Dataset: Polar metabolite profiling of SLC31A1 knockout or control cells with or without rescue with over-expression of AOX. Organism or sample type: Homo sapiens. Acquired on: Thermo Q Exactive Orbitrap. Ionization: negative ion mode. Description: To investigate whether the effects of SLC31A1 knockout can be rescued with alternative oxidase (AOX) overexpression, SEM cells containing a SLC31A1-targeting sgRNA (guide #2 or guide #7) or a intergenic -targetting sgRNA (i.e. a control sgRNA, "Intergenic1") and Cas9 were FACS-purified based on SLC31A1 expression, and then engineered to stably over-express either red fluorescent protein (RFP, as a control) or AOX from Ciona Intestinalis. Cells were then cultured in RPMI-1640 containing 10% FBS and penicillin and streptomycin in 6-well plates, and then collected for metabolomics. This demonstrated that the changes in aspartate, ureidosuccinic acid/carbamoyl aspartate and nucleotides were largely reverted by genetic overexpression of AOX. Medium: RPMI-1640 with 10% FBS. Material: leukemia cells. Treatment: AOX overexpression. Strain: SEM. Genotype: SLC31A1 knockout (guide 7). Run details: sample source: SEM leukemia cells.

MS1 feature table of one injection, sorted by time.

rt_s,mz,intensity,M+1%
13,91.022,3.9e5,-
15,121.030,3.1e5,-
19,128.035,4.7e5,-
30,80.965,5.3e5,-
30,128.035,5.1e5,-
30,129.020,4.3e5,-
30,145.014,2.9e5,-
32,91.022,4.0e5,-
43,80.965,5.6e5,-
43,128.035,5.0e5,-
43,145.014,3.3e5,-
47,121.030,3.2e5,-
52,80.965,5.4e5,-
52,88.004,1.9e5,-
68,128.035,5.2e5,-
68,145.014,3.2e5,-
73,80.965,5.3e5,-
87,819.524,1.1e5,-
87,865.510,7.9e4,-
89,128.035,4.9e5,-
89,773.540,1.0e5,-
90,534.303,9.8e4,-
90,883.541,8.0e5,51
90,834.534,4.4e5,69
90,836.552,4.3e5,55
90,760.520,3.8e5,-
90,484.306,3.2e5,26
90,747.522,3.2e5,-
90,339.201,2.9e5,-
90,838.568,2.9e5,37
90,812.550,2.2e5,45
90,810.535,2.2e5,64
90,857.526,1.9e5,-
90,787.539,1.9e5,-
90,393.770,1.5e5,-
90,98.398,1.4e5,-
90,945.363,1.3e5,-
90,912.576,8.2e4,-
91,654.306,1.2e6,31
91,325.185,1.1e6,19
